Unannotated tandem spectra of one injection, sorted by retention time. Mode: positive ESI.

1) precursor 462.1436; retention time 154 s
341.0107|17
429.0740|11
429.0828|28
429.0886|28
429.0974|22
429.1033|28
445.1011|28
445.1130|67
445.1219|100
445.1339|61
462.1446|67

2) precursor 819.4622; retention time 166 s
757.7693|16
819.4595|99
819.4675|100

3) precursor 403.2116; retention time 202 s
59.0612|5
59.0655|5
301.1578|5
313.2845|5
320.0705|5
320.1767|5
320.9457|5
321.2039|17
362.2381|11
403.2065|45
403.2121|100

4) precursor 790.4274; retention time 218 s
790.3960|22
790.4039|33
790.4158|45
790.4238|100
790.4357|72
790.4437|33
790.5787|22
790.5867|33
790.6025|39
790.6105|33
790.6224|50
790.6304|17
790.9124|39
790.9204|33

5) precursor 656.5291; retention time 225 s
639.5111|5
656.5267|68
656.5339|100

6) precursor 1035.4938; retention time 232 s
498.3680|8
1035.4835|100
1035.4927|75
1035.5063|83

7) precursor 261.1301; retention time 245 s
59.0611|3
59.0654|3
159.0022|3
160.0140|3
173.0833|3
174.9976|3
177.0634|3
178.0518|3
191.0870|3
200.9733|6
261.1270|100
261.1339|55

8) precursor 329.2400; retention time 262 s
98.9869|37
174.9830|37
174.9867|46
174.9923|63
176.9866|46
251.0014|28
252.9931|46
252.9998|100

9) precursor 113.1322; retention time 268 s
57.0738|50
68.0509|50
69.0323|100
69.0393|50
69.0922|50
84.9997|50
85.0779|50

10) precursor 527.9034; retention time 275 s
89.0576|5
465.9034|5
519.3773|5
519.3902|16
519.8926|5
527.8998|100
527.9096|56

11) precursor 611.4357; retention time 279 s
356.0742|13
418.3744|20
594.4013|14
611.4280|100
611.4350|93
611.4420|100

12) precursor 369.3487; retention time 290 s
59.0601|4
89.1151|9
125.1359|9
369.3504|100

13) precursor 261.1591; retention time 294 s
59.0545|50
149.0231|100
149.0335|50
151.0497|50
200.9754|100

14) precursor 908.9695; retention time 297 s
864.9819|10
906.1628|10
908.9678|100
908.9805|85

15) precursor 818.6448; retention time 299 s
178.0406|4
818.6398|100
818.6560|74

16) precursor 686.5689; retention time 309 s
205.1571|5
391.2720|11
686.5657|100
686.5731|89

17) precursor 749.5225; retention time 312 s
163.0435|5
687.7888|5
687.8295|5
689.5054|5
691.3320|5
749.5129|100
749.5245|67

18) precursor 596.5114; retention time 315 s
115.0684|5
561.5131|9
579.4658|14
579.4794|29
596.5064|100
596.5203|52

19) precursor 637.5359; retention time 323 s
628.9461|25
637.5324|100

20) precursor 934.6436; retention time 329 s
912.9126|7
934.6414|100

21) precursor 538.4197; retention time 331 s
283.0540|11
505.1128|17
521.1245|17
521.1470|17
538.4247|100

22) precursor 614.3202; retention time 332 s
299.2504|22
367.7306|22
597.4566|22
614.3165|100
614.3271|89

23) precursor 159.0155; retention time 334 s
54.9893|9
98.9687|15
98.9743|100
98.9785|55
98.9827|31
99.9790|6
159.0169|12

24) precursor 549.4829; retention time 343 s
489.2382|15
540.9025|25
549.4798|100
549.4864|80

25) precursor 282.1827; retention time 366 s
115.0746|22
150.0285|33
151.0252|33
152.0287|33
163.1497|22
222.1312|22
225.1548|22
240.0997|33
240.1347|22
247.2454|33
265.2504|22
282.1839|100

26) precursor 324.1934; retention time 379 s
149.0250|41
205.0845|50
279.1476|29
279.1571|100
279.1618|79
282.1418|21
324.1887|59
324.1938|71

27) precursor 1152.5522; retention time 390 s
145.0655|3
1060.2084|6
1152.5447|100
1152.5542|47
1152.5686|66

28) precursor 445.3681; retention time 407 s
59.0588|20
59.0632|40
59.0675|27
428.3720|33
428.3807|46
445.3636|73
445.3725|100

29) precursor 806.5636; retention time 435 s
221.1514|7
719.0617|7
721.9668|7
723.6761|7
724.1133|7
731.2673|7
732.3566|7
744.4311|7
744.8513|7
779.5341|14
806.5574|78
806.5654|100
806.5735|77

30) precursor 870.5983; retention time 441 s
184.0768|2
867.9089|4
870.5916|100
870.5999|79
870.6082|75

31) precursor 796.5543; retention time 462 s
465.2549|6
720.4348|6
722.2144|6
724.5819|6
735.8181|6
738.5455|41
766.6848|11
796.5461|100
796.5580|70
796.5660|53

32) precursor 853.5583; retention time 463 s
576.4826|14
576.4962|32
576.5063|43
576.5165|18
576.5233|18
836.5131|21
836.5254|39
836.5417|36
836.5662|21
853.5578|100

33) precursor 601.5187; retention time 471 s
601.4149|20
601.4287|16
601.4426|12
601.4495|39
601.4634|44
601.4703|20
601.5015|89
601.5084|100
601.5189|72
601.5258|72
601.5569|12
601.9278|23
601.9555|8

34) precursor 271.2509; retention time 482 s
57.0728|11
159.1328|11
271.2471|55
271.2541|100

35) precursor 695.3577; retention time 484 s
59.0612|9
59.0666|9
59.0709|5
305.0716|5
495.2197|5
558.9166|5
621.1726|5
629.7236|5
633.1426|5
634.7613|5
695.3580|100

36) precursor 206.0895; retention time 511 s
58.0685|5
58.0836|5
145.0502|5
146.9178|20
149.0232|60
149.0284|45
150.0218|35
150.0287|100
150.0322|50
150.0356|25
165.0049|5
206.0912|15

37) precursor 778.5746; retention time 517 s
59.0665|3
778.5643|100
778.5801|97

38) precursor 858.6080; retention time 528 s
800.5869|11
834.6016|17
858.6011|100
858.6094|77

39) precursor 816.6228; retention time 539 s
758.5444|30
758.5600|43
758.5756|33
758.5873|28
758.5989|20
816.6156|64
816.6277|100

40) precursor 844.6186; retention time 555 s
786.5724|79
786.5844|68
844.6069|75
844.6151|100

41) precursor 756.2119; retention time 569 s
184.0694|100
185.0560|100
337.2749|100
600.5043|100
732.4872|100
732.5522|100
739.2173|100
741.5740|100
754.0887|100
754.2245|100

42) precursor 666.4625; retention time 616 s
329.0881|5
411.9307|5
412.8689|5
496.2528|5
498.2503|5
498.2850|5
609.3807|5
610.3716|5
631.5200|5
635.7487|5
666.4631|100
666.4704|67

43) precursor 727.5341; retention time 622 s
586.5381|10
686.3948|10
686.4207|26
686.4392|31
686.4466|26
686.4540|21
705.2904|10
727.5300|100
727.5414|74

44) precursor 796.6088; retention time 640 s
184.0707|8
783.5927|8
796.6030|71
796.6189|100

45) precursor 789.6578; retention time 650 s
731.5643|29
731.5872|63
731.5987|100
731.6102|63
731.6178|55
731.6293|29
789.6564|59
789.6643|48

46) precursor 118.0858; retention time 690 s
58.0644|4
58.0708|8
72.0799|4
72.0847|4
76.0804|8
86.0962|28
86.1028|20
100.1105|8
101.1182|8
103.0639|8
118.0848|100

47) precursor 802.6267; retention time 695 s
184.0770|7
802.6262|100
802.6342|99

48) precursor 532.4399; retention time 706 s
143.0136|16
329.2062|16
329.2139|26
329.2216|16
515.3917|26
515.4012|53
515.4109|100
515.4205|83
532.4374|56

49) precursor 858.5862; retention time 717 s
795.6337|13
800.6111|33
858.5848|100

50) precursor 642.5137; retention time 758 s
304.2476|2
631.8342|5
640.4831|5
642.5049|60
642.5121|100
642.5229|53

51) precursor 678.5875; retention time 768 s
59.0589|15
59.0676|15
678.5778|65
678.5925|100

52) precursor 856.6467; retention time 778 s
184.0612|4
788.5937|8
788.6135|13
798.6079|13
856.6343|100
856.6467|87
856.6550|74

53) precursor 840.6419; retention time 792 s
59.0905|3
814.6016|6
814.6742|9
840.6390|100
840.6472|77

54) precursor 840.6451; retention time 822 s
178.1120|4
840.6340|100
840.6422|96

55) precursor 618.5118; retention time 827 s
320.6799|3
471.8143|3
587.3095|3
588.8171|3
600.2234|3
601.3871|3
612.4943|3
612.5432|3
618.5128|100

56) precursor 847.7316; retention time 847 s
789.6583|83
789.6702|92
789.6821|84
789.6979|37
789.7059|31
847.7222|100
847.7386|59

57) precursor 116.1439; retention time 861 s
72.0821|1
74.0981|15
116.1442|100

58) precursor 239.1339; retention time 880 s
89.0616|21
133.0864|37
138.0013|26
179.0242|100
179.0280|79
180.9880|21
180.9956|31

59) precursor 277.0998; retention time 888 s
59.0665|11
158.0114|22
217.0459|22
219.0007|22
277.0973|100

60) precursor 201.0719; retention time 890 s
84.0810|17
123.0392|11
124.0254|11
142.0320|100
142.0353|55
159.9694|22
183.1021|5
201.0695|50
201.0735|72

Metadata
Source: Homo sapiens
Preparation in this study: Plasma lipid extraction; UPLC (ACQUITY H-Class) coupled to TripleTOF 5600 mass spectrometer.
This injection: material: plasma
Data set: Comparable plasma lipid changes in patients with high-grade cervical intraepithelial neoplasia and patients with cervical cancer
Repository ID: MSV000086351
